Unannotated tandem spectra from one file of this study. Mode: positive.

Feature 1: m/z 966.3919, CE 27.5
336.123	100
321.099	24
320.092	18
292.097	7
966.378	5
338.137	3
337.126	3
306.076	2

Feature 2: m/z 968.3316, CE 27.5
334.107	100
968.332	76
319.084	49
336.122	10
318.076	9
290.081	8
304.060	6
320.088	5
335.111	5
372.124	2
321.098	2
608.174	2

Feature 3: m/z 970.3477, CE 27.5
334.107	100
970.346	91
319.084	49
336.123	47
320.090	15
318.076	10
290.081	9
335.110	9
321.097	7
304.060	6
292.096	2
302.080	2
338.138	2

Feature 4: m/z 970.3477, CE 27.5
334.107	100
970.346	91
319.084	49
336.123	47
320.090	15
318.076	10
290.081	9
335.110	9
321.097	7
304.060	6
292.096	2
302.080	2
338.138	2

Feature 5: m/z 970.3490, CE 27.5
334.107	100
970.348	69
319.084	52
318.076	11
290.081	9
304.060	7
320.091	6
322.108	5
302.080	3

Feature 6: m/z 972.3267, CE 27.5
334.107	100
972.328	54
319.084	31
318.076	5
290.081	4
304.061	4
540.165	3
834.258	3
386.102	3
672.209	3
336.122	3

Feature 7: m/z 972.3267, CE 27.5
334.107	100
972.328	54
319.084	31
318.076	5
290.081	4
304.061	4
540.165	3
834.258	3
386.102	3
672.209	3
336.122	3

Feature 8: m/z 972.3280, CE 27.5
334.107	100
972.328	59
319.084	54
318.076	12
290.081	9
304.060	9
320.091	5
336.122	5
302.081	3

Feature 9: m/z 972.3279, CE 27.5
334.107	100
972.328	59
319.084	54
318.076	12
304.060	9
290.081	8
336.124	5
320.089	3
302.081	3

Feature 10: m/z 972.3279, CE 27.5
334.107	100
972.328	59
319.084	54
318.076	12
304.060	9
290.081	8
336.124	5
320.089	3
302.081	3

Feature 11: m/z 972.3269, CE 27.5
334.107	100
972.327	58
319.084	57
318.075	14
304.060	10
290.081	9
336.124	4
320.092	3
302.082	2
322.109	2

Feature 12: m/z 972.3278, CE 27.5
334.107	100
972.327	56
319.084	52
318.076	12
290.081	11
304.060	9
302.082	3
336.122	3

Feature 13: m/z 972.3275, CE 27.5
334.107	100
972.328	66
319.084	55
318.076	13
290.081	10
304.060	9
302.081	3

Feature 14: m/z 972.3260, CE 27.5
334.107	100
972.340	80
319.084	52
516.201	23
336.123	20
318.076	11
320.093	10
304.060	9
290.080	9
502.188	9
321.102	5
207.067	3
501.182	3

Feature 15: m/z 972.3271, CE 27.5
334.107	100
972.327	60
319.084	57
318.077	14
290.081	9
304.061	6
336.122	5
320.094	4
302.083	3
321.097	2

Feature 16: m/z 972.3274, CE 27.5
334.107	100
972.328	61
319.084	57
318.076	13
290.081	10
304.060	10
302.081	3

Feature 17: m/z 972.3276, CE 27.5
334.107	100
319.084	57
972.328	55
318.076	13
290.081	10
304.060	9
302.081	3

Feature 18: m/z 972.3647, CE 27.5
334.107	100
972.362	47
319.084	46
318.076	11
290.081	7
304.060	6
320.091	3

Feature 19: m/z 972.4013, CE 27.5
972.402	100
281.081	48
296.104	40
334.107	16
336.123	14
331.117	8
319.084	7
167.070	7
263.070	7
672.281	6
252.078	4
702.292	4
279.066	4
320.091	4
235.076	3
295.096	3
321.100	3
253.085	2
238.062	2
267.101	2
311.091	2
335.111	2
318.076	2
251.070	1
277.085	1
280.073	1
207.081	1
290.080	1
304.060	1
249.054	1
266.056	1
283.097	1
459.142	1
179.071	1

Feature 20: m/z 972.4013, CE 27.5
972.402	100
281.081	48
296.104	40
334.107	16
336.123	14
331.117	8
319.084	7
167.070	7
263.070	7
672.281	6
252.078	4
702.292	4
279.066	4
320.091	4
235.076	3
295.096	3
321.100	3
253.085	2
238.062	2
267.101	2
311.091	2
335.111	2
318.076	2
251.070	1
277.085	1
280.073	1
207.081	1
290.080	1
304.060	1
249.054	1
266.056	1
283.097	1
459.142	1
179.071	1

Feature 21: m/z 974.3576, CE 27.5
336.123	100
321.100	28
352.154	20
320.092	11
292.097	10
337.130	6
306.076	4
308.128	3

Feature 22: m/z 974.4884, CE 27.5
974.492	100
320.092	24
282.089	8
321.095	6
285.148	6
296.104	6
297.112	6
265.085	5
323.090	4
293.081	3
322.098	3
85.029	3
334.107	2
281.081	2
243.102	1
69.034	1
251.069	1
369.207	1
109.102	1
516.151	1
243.139	1
257.154	1
313.142	1
122.929	1
215.106	1
267.139	1
295.097	1
300.097	1
722.511	1
109.029	1
255.101	1
283.097	1
295.132	1
767.560	1
72.082	1
97.029	1

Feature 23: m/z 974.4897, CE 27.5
974.492	100
320.092	43
285.148	6
297.112	6
282.089	6
334.108	6
296.105	6
265.086	4
323.089	3
281.081	2
292.097	2
293.080	2
336.121	2
335.109	2
516.151	2
215.107	1
257.154	1
319.083	1
318.075	1
491.144	1
237.090	1
283.132	1
321.094	1
968.458	1
243.099	1
515.722	1
892.883	1
180.166	1
251.070	1
410.345	1

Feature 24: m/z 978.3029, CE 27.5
352.081	100
334.107	29
930.281	27
370.092	22
178.050	19
319.084	15
337.059	6
165.055	5
736.186	5
318.076	4
334.071	4
306.076	3
290.081	3
308.055	3
304.061	3
960.298	3
206.044	2
278.081	2
942.281	2
320.090	2

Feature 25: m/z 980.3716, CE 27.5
334.107	100
319.084	27
980.364	25
635.226	8
636.234	7
318.076	5
304.060	3
290.081	3

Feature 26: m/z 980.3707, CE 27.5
334.107	100
980.370	25
319.084	24
635.227	9
636.234	7
320.092	4
290.081	3
318.076	3
304.060	3
336.123	2

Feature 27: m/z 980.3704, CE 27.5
334.107	100
980.370	25
319.084	23
635.226	9
636.234	7
290.081	3
320.092	3
318.076	3
304.060	3

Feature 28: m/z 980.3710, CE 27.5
334.107	100
980.370	30
319.084	24
635.226	7
636.234	4
318.076	4
290.081	3
304.060	3

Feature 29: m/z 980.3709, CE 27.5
334.107	100
319.084	24
980.369	23
635.226	7
636.234	6
318.076	4
290.081	3
336.123	3
304.060	2
320.091	2

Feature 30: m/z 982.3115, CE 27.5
336.123	100
334.107	58
319.084	31
982.310	30
321.099	26
320.091	10
292.097	8
318.076	8
290.081	6
304.060	5
335.112	2
306.076	2
302.081	2

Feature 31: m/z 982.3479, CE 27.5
320.092	100
982.345	21
334.107	9
322.107	5
292.096	4
319.083	3

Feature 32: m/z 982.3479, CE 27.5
320.092	100
982.349	14
292.097	3
334.107	3

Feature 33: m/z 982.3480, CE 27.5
320.092	100
982.351	9
334.106	4
292.096	3

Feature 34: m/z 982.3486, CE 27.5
320.092	100
982.347	6
292.097	3
334.107	2

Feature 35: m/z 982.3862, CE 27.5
336.123	100
321.100	19
982.385	14
320.091	6
292.097	5
334.108	3
338.138	2

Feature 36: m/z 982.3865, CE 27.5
336.123	100
321.100	19
982.385	11
320.092	8
292.097	5
334.107	2

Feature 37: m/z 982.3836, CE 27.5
336.123	100
321.099	19
982.386	11
320.091	7
292.097	6
334.107	2

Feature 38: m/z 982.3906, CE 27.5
367.154	100
336.135	62
181.086	53
205.086	48
427.175	33
199.075	29
321.113	28
334.107	20
320.091	18
305.116	18
190.063	15
304.109	11
335.127	10
319.084	8
350.103	8
166.063	8
289.085	6
337.106	5
175.076	5
352.130	4
161.059	4
105.071	4
305.082	4
307.134	2

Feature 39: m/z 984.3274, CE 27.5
334.107	100
984.328	78
319.084	52
318.076	11
290.081	9
304.060	8
302.081	3

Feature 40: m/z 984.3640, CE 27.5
322.107	100
307.084	13
320.092	11
984.359	11
321.095	7
334.107	5
319.083	2

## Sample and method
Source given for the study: Coptis chinensis
Acquired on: Q Exactive
Study: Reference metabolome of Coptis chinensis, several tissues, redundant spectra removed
